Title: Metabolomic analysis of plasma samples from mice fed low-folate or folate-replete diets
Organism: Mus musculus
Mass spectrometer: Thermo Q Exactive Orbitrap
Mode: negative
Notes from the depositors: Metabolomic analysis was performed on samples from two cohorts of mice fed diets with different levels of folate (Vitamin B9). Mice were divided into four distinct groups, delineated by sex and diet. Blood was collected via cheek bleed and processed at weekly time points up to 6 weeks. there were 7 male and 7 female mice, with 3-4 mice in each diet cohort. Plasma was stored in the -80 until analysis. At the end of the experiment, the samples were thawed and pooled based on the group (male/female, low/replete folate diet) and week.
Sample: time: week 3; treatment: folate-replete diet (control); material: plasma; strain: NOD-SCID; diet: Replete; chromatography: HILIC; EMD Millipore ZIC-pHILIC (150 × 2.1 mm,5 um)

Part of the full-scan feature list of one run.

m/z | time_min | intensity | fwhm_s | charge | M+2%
125.900 | 0.27 | 5.5e4 | 5 | - | -
125.901 | 0.53 | 5.9e4 | 17 | - | -
125.900 | 0.61 | 6.4e4 | 15 | - | -
116.929 | 0.72 | 3.4e5 | 90 | - | -
195.906 | 0.72 | 1.4e5 | 89 | - | -
121.030 | 0.78 | 2.6e5 | 26 | - | -
343.065 | 0.80 | 5.1e4 | 86 | - | -
79.957 | 0.88 | 4.3e4 | 50 | - | -
125.900 | 0.90 | 5.8e4 | 16 | - | -
125.900 | 1.06 | 6.0e4 | 10 | - | -
467.142 | 1.16 | 3.9e4 | 85 | - | -
125.900 | 1.18 | 5.8e4 | 7 | - | -
212.835 | 1.28 | 9.1e4 | 75 | - | -
214.833 | 1.28 | 8.8e4 | 76 | - | -
196.867 | 1.30 | 1.0e5 | 85 | - | -
121.030 | 1.34 | 2.6e5 | 10 | - | -
203.835 | 1.36 | 4.5e4 | 57 | - | -
205.833 | 1.40 | 5.3e4 | 45 | - | -
194.869 | 1.47 | 1.2e5 | 84 | - | -
169.834 | 1.47 | 5.4e4 | 73 | - | -
167.837 | 1.47 | 5.1e4 | 6 | - | -
366.015 | 1.49 | 3.3e5 | 9 | 2 | -
367.014 | 1.49 | 2.8e5 | 9 | 2 | -
365.016 | 1.50 | 1.6e5 | 11 | 2 | -
461.250 | 1.50 | 1.1e5 | 9 | - | -
907.539 | 1.50 | 8.0e4 | 8 | 1 | -
94.982 | 1.50 | 4.7e4 | 11 | - | -
279.735 | 1.52 | 2.7e5 | 12 | - | -
669.076 | 1.52 | 1.8e5 | 8 | - | -
901.370 | 1.52 | 1.5e5 | 13 | 1 | -
771.524 | 1.52 | 1.5e5 | 15 | - | -
298.083 | 1.52 | 1.5e5 | 9 | - | -
368.012 | 1.52 | 1.4e5 | 8 | 2 | -
671.073 | 1.52 | 1.3e5 | 7 | - | -
462.258 | 1.52 | 9.8e4 | 8 | - | -
667.079 | 1.52 | 8.3e4 | 7 | - | -
673.073 | 1.52 | 6.0e4 | 6 | - | -
833.524 | 1.54 | 3.6e5 | 23 | 1 | -
561.492 | 1.54 | 2.7e5 | 18 | - | -
745.509 | 1.54 | 2.6e5 | 12 | - | -
531.443 | 1.54 | 1.3e5 | 8 | - | -
668.284 | 1.54 | 1.2e5 | 6 | - | -
786.513 | 1.54 | 8.5e4 | 5 | - | -
789.532 | 1.54 | 8.0e4 | 7 | - | -
95.283 | 1.54 | 6.8e4 | 6 | - | -
434.310 | 1.56 | 3.9e5 | 9 | 1 | -
473.284 | 1.56 | 2.7e5 | 13 | 1 | -
864.546 | 1.56 | 2.7e5 | 13 | - | -
881.524 | 1.56 | 2.7e5 | 21 | - | -
98.509 | 1.56 | 2.4e5 | 22 | - | -
456.275 | 1.56 | 2.3e5 | 10 | 1 | -
653.305 | 1.56 | 2.0e5 | 6 | - | -
365.344 | 1.56 | 1.9e5 | 10 | - | -
91.065 | 1.56 | 1.8e5 | 13 | - | -
604.464 | 1.56 | 1.8e5 | 9 | - | -
280.113 | 1.56 | 1.1e5 | 10 | - | -
696.474 | 1.56 | 9.4e4 | 7 | - | -
530.431 | 1.56 | 8.6e4 | 8 | - | -
506.272 | 1.56 | 8.0e4 | 6 | - | -
223.799 | 1.56 | 7.9e4 | 5 | - | -
406.279 | 1.56 | 6.6e4 | 5 | - | -
637.310 | 1.56 | 6.1e4 | 6 | - | -
112.986 | 1.56 | 5.6e4 | 7 | - | -
250.195 | 1.58 | 2.3e5 | 10 | 2 | -
254.250 | 1.58 | 2.1e5 | 28 | - | -
264.210 | 1.58 | 2.1e5 | 15 | 2 | -
618.481 | 1.58 | 2.1e5 | 10 | - | -
340.204 | 1.58 | 2.1e5 | 6 | - | -
590.448 | 1.58 | 2.1e5 | 13 | 1 | -
573.455 | 1.58 | 2.0e5 | 15 | - | -
616.465 | 1.58 | 2.0e5 | 9 | - | -
577.486 | 1.58 | 1.9e5 | 7 | 1 | -
533.458 | 1.58 | 1.8e5 | 9 | - | -
911.569 | 1.58 | 1.7e5 | 12 | - | -
499.380 | 1.58 | 1.7e5 | 14 | - | -
296.260 | 1.58 | 1.1e5 | 6 | - | -
286.725 | 1.58 | 1.1e5 | 6 | - | -
280.743 | 1.58 | 1.1e5 | 8 | - | -
335.333 | 1.58 | 1.0e5 | 7 | - | -
929.364 | 1.58 | 1.0e5 | 7 | - | -
162.983 | 1.58 | 8.7e4 | 8 | - | -
655.534 | 1.58 | 8.4e4 | 7 | - | -
871.541 | 1.58 | 8.3e4 | 8 | - | -
341.005 | 1.58 | 7.9e4 | 6 | - | -
496.283 | 1.58 | 7.5e4 | 6 | - | -
535.401 | 1.58 | 7.3e4 | 6 | - | -
501.396 | 1.60 | 3.3e5 | 17 | - | -
763.518 | 1.60 | 2.3e5 | 28 | - | -
337.206 | 1.60 | 2.1e5 | 23 | - | -
719.469 | 1.60 | 1.9e5 | 7 | - | -
93.732 | 1.60 | 1.5e5 | 8 | - | -
94.068 | 1.60 | 1.3e5 | 8 | - | -
772.530 | 1.60 | 1.3e5 | 9 | - | -
96.735 | 1.60 | 1.2e5 | 9 | - | -
498.931 | 1.60 | 1.1e5 | 5 | - | -
780.560 | 1.62 | 2.9e5 | 22 | - | -
575.471 | 1.62 | 2.1e5 | 8 | - | -
865.550 | 1.62 | 1.5e5 | 10 | - | -
782.575 | 1.62 | 1.3e5 | 7 | - | -
730.482 | 1.62 | 1.1e5 | 6 | - | -
